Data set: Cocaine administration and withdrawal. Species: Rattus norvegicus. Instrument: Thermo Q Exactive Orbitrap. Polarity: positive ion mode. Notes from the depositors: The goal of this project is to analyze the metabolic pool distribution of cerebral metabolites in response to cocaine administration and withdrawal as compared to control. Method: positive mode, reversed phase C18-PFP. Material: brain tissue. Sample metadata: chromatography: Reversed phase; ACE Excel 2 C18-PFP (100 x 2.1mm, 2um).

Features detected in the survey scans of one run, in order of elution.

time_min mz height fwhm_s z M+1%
4.90 327.0 5.1e4 2 - -
4.90 387.3 3.6e4 2 - -
4.91 310.3 4.6e4 3 - -
4.91 405.4 3.9e4 5 - -
4.91 376.9 3.7e4 3 - -
4.91 447.3 3.4e4 3 - -
4.91 406.2 3.4e4 3 - -
4.91 365.2 3.2e4 2 - -
4.91 352.2 3.0e4 4 - -
4.92 253.1 9.8e4 2 - -
4.92 263.0 8.3e4 3 - -
4.92 374.9 7.7e4 2 - -
4.92 376.2 4.7e4 2 - -
4.92 292.4 4.7e4 4 - -
4.92 316.3 4.3e4 4 - -
4.92 382.8 4.1e4 3 - -
4.92 414.1 3.2e4 3 - -
4.92 270.0 9.6e4 3 - -
4.92 415.3 4.4e4 2 1 45
4.92 354.2 3.4e4 3 - -
4.93 95.7 8.6e4 3 - -
4.94 244.1 8.2e4 2 - -
4.94 341.3 3.1e4 4 - -
4.94 268.9 3.8e4 7 - -
4.95 268.1 8.1e4 3 - -
4.96 505.4 4.9e4 5 - -
4.96 299.3 4.4e4 3 - -
4.96 500.2 3.2e4 4 - -
4.96 144.3 3.0e4 14 - -
4.97 201.0 7.9e4 13 - -
4.98 498.2 9.3e4 3 1 44
4.98 248.0 8.4e4 3 - -
4.98 231.2 6.3e4 5 - -
4.98 451.2 5.6e4 3 1 47
4.98 473.3 5.4e4 2 1 48
4.98 350.2 3.9e4 6 - -
4.98 497.3 3.5e4 5 - -
4.99 498.0 1.1e5 4 1 38
4.99 250.1 7.0e4 2 - -
4.99 467.5 6.0e4 3 - -
